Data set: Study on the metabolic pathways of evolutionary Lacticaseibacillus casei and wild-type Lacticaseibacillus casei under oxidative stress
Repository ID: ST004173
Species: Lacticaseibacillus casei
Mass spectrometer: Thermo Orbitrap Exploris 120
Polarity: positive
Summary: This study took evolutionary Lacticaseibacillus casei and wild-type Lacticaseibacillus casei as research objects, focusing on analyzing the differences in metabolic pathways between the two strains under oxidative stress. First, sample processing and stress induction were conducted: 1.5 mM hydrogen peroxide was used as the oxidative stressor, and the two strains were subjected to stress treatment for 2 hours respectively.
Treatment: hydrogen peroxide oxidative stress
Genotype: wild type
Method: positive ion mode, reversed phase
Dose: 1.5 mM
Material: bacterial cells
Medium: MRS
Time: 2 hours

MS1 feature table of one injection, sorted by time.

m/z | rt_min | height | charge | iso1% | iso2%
736.7686 | 3.88 | 4.4e6 | 3 | 95 | -
73.5992 | 3.88 | 2.3e6 | - | - | -
533.3405 | 3.88 | 8.8e6 | 2 | 54 | -
524.8272 | 3.88 | 7.4e6 | - | - | -
681.8948 | 3.88 | 4.0e6 | 2 | 117 | -
516.8156 | 3.88 | 3.9e6 | 2 | 94 | -
673.3807 | 3.88 | 2.4e6 | - | - | -
691.3988 | 3.88 | 2.2e6 | 3 | 75 | -
720.7508 | 3.88 | 2.0e6 | 3 | 97 | -
521.9855 | 3.88 | 9.8e6 | 3 | 76 | -
527.6610 | 3.88 | 9.1e6 | 3 | 80 | -
559.3320 | 3.88 | 7.2e6 | 2 | 39 | -
512.9856 | 3.88 | 6.8e6 | - | - | -
806.9650 | 3.88 | 6.6e6 | 2 | 90 | -
443.7834 | 3.88 | 5.9e6 | 2 | 42 | -
477.2788 | 3.88 | 4.7e6 | 2 | 57 | -
766.1196 | 3.88 | 3.1e6 | - | - | -
785.9551 | 3.88 | 2.6e6 | - | - | -
538.6456 | 3.88 | 2.6e6 | - | - | -
456.6045 | 3.88 | 2.5e6 | - | - | -
401.2616 | 3.88 | 2.1e6 | - | - | -
712.0890 | 3.88 | 2.1e6 | - | - | -
76.0451 | 3.88 | 2.1e6 | - | - | -
517.9615 | 3.88 | 2.0e6 | - | - | -
542.3364 | 3.89 | 1.2e7 | 3 | 79 | -
536.6609 | 3.89 | 1.2e7 | 3 | 68 | -
557.3460 | 3.89 | 1.1e7 | - | - | -
551.3362 | 3.89 | 1.0e7 | 3 | 76 | -
581.3442 | 3.89 | 6.4e6 | 2 | 49 | -
703.9080 | 3.89 | 6.3e6 | 2 | 62 | -
546.8405 | 3.89 | 6.0e6 | - | - | -
435.2699 | 3.89 | 5.7e6 | 2 | 45 | -
452.2960 | 3.89 | 5.6e6 | 2 | 43 | -
485.7932 | 3.89 | 5.0e6 | - | - | -
828.9782 | 3.89 | 4.7e6 | 2 | 78 | -
597.3652 | 3.89 | 3.1e6 | - | - | -
543.9885 | 3.89 | 2.7e6 | 3 | 95 | -
529.3130 | 3.89 | 2.7e6 | 3 | 87 | -
766.7891 | 3.89 | 2.4e6 | - | - | -
384.2353 | 3.89 | 2.0e6 | - | - | -
443.2722 | 3.89 | 2.0e6 | - | - | -
817.9872 | 3.89 | 1.5e7 | 2 | 92 | -
538.3299 | 3.89 | 5.6e6 | 2 | 43 | -
555.3540 | 3.89 | 5.6e6 | 2 | 63 | -
471.2799 | 3.89 | 5.1e6 | - | - | -
557.6805 | 3.89 | 5.0e6 | 3 | 52 | -
582.2195 | 3.89 | 3.6e6 | - | - | -
558.6637 | 3.89 | 3.4e6 | 3 | 83 | -
580.3372 | 3.89 | 3.3e6 | 2 | 66 | -
611.8719 | 3.89 | 2.9e6 | 2 | 54 | -
780.7946 | 3.89 | 2.6e6 | 3 | 148 | -
831.4876 | 3.90 | 1.2e7 | 2 | 83 | -
598.3726 | 3.90 | 2.7e6 | 2 | 69 | -
557.0116 | 3.90 | 1.2e7 | 1 | 21 | -
566.0115 | 3.90 | 8.2e6 | 3 | 90 | -
840.0004 | 3.90 | 8.1e6 | 2 | 112 | -
485.9553 | 3.90 | 7.6e6 | 3 | 82 | -
603.3587 | 3.90 | 7.5e6 | 2 | 48 | -
725.9210 | 3.90 | 4.8e6 | 2 | 88 | -
747.9337 | 3.90 | 4.0e6 | 2 | 81 | -
795.8055 | 3.90 | 3.3e6 | 3 | 78 | -
568.8535 | 3.90 | 3.2e6 | - | - | -
491.9651 | 3.90 | 2.8e6 | - | - | -
828.5103 | 3.90 | 2.0e6 | - | - | -
727.0987 | 3.90 | 2.0e6 | - | - | -
571.6869 | 3.91 | 1.3e7 | 3 | 83 | -
577.3666 | 3.91 | 5.1e6 | 2 | 53 | -
620.3864 | 3.91 | 3.9e6 | 2 | 66 | -
573.3388 | 3.91 | 3.8e6 | 3 | 74 | -
850.9903 | 3.91 | 3.7e6 | 2 | 62 | -
471.6143 | 3.91 | 3.7e6 | - | - | -
499.2928 | 3.91 | 3.3e6 | 2 | 54 | -
465.7964 | 3.91 | 3.1e6 | - | - | -
507.8061 | 3.91 | 2.5e6 | - | - | -
825.1554 | 3.91 | 2.2e6 | - | - | -
736.9431 | 3.91 | 1.3e7 | 2 | 78 | -
586.3627 | 3.91 | 1.3e7 | 3 | 87 | -
575.0115 | 3.91 | 1.1e7 | 3 | 86 | -
853.5005 | 3.91 | 7.0e6 | 2 | 80 | -
588.0141 | 3.91 | 3.6e6 | 3 | 75 | -
457.2834 | 3.91 | 2.7e6 | - | - | -
497.3063 | 3.91 | 2.4e6 | - | - | -
810.1453 | 3.91 | 2.0e6 | - | - | -
870.5265 | 3.92 | 1.4e7 | 2 | 81 | -
500.6308 | 3.92 | 1.0e7 | 3 | 69 | -
284.1393 | 3.92 | 9.5e6 | 1 | 15 | -
758.9560 | 3.92 | 9.2e6 | 2 | 87 | -
625.3705 | 3.92 | 7.7e6 | 2 | 56 | -
580.6868 | 3.92 | 7.0e6 | 3 | 89 | -
595.3626 | 3.92 | 6.3e6 | 3 | 86 | -
642.3999 | 3.92 | 5.3e6 | 2 | 71 | -
862.0133 | 3.92 | 4.7e6 | 2 | 112 | -
474.3091 | 3.92 | 3.9e6 | 2 | 53 | -
633.8845 | 3.92 | 3.8e6 | 2 | 65 | -
491.6307 | 3.92 | 3.2e6 | - | - | -
590.8669 | 3.92 | 3.0e6 | - | - | -
511.9822 | 3.92 | 3.0e6 | 3 | 56 | -
884.0272 | 3.92 | 2.9e6 | 2 | 116 | -
560.8420 | 3.92 | 2.4e6 | - | - | -
603.0244 | 3.92 | 2.3e6 | - | - | -
